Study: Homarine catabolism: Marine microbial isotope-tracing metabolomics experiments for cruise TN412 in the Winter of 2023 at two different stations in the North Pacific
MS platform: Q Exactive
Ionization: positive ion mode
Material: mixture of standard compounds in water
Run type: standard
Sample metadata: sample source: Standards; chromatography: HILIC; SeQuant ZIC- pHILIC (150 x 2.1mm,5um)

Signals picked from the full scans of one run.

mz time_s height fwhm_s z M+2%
324.033 873 2.5e4 8 - -
257.153 873 2.5e4 19 - -
494.107 873 2.4e4 6 - -
243.027 874 1.5e5 11 - -
305.001 874 1.4e5 12 - -
298.993 874 4.9e4 8 - -
99.045 874 3.9e4 9 - -
270.148 874 3.8e4 19 - -
755.073 874 3.3e4 6 2 -
804.049 874 2.6e4 10 - -
864.028 874 2.4e4 15 - -
766.065 875 1.2e5 11 1 -
271.169 875 5.7e4 16 - -
362.984 875 3.3e4 6 - -
383.530 875 2.6e4 12 - -
786.051 875 2.5e4 6 - -
572.000 875 2.3e4 14 - -
60.058 876 4.9e4 7 - -
391.519 876 3.6e4 11 - -
788.046 876 2.8e4 10 - -
79.042 876 2.7e4 19 - -
272.099 877 4.3e4 19 - -
140.011 877 3.6e4 18 - -
368.114 878 4.8e4 30 - -
622.035 878 2.8e4 12 - -
230.085 878 2.3e4 37 - -
113.060 878 2.3e4 18 - -
319.114 879 5.3e4 9 - -
77.039 879 4.4e4 12 - -
492.956 879 4.3e4 12 - -
654.061 880 5.3e4 13 - -
213.094 880 2.9e4 37 - -
111.081 880 2.8e4 72 - -
111.117 880 2.5e4 118 - -
436.845 881 3.2e4 9 - -
273.952 881 3.1e4 12 - -
267.935 881 2.6e4 12 - -
438.842 881 2.5e4 11 - -
205.989 883 4.5e4 9 - -
248.900 883 4.5e4 11 - -
431.890 883 4.0e4 9 - -
60.058 883 3.6e4 8 - -
223.015 883 3.0e4 9 - -
439.904 883 2.5e4 9 - -
308.962 884 7.2e4 14 - -
292.984 884 6.2e4 15 - -
305.068 884 3.3e4 9 - -
227.970 884 3.2e4 9 - -
212.941 884 3.1e4 11 - -
420.881 884 3.0e4 9 - -
294.982 884 3.0e4 11 - -
434.928 884 2.8e4 6 - -
310.959 884 2.6e4 14 - -
436.924 884 2.6e4 6 - -
210.944 885 8.6e4 11 - -
442.863 885 5.2e4 9 - -
444.859 885 4.1e4 9 - -
415.925 885 3.1e4 9 - -
437.907 885 2.9e4 11 - -
433.887 885 2.5e4 10 - -
234.923 886 1.3e5 14 - -
342.961 886 2.5e4 14 - -
254.908 887 4.6e4 17 - -
443.904 887 2.7e4 16 - -
438.949 887 2.7e4 11 - -
86.061 888 1.1e5 7 - -
340.081 889 1.1e5 16 - -
341.104 889 2.3e4 30 - -
187.000 890 1.7e5 18 - -
448.860 891 2.4e4 17 - -
156.033 892 4.0e4 14 - -
140.995 893 9.3e4 15 - -
228.969 893 2.3e4 15 - -
273.960 894 4.4e4 13 - -
204.027 894 4.3e4 11 - -
252.946 894 2.7e4 14 - -
208.982 894 1.5e5 16 - -
230.964 894 7.1e4 13 - -
297.960 894 6.6e4 17 - -
112.051 894 3.2e4 13 - -
144.928 895 5.3e4 13 - -
219.983 895 4.7e4 19 - -
256.984 895 4.7e4 18 - -
274.944 895 4.4e4 14 - -
261.121 895 2.9e4 18 - -
136.950 895 2.5e4 13 - -
62.982 897 1.2e5 16 - -
162.929 897 7.2e4 16 - -
221.017 897 5.4e4 20 - -
296.926 897 4.8e4 16 - -
233.968 897 3.8e4 19 - -
257.968 897 3.5e4 23 - -
120.972 897 3.4e4 15 - -
280.984 897 3.1e4 22 - -
378.901 897 2.5e4 15 - -
274.994 897 2.3e4 13 - -
196.967 897 2.3e4 10 - -
96.958 897 6.8e4 17 - -
208.935 897 3.5e4 19 - -
245.057 897 2.3e4 19 - -
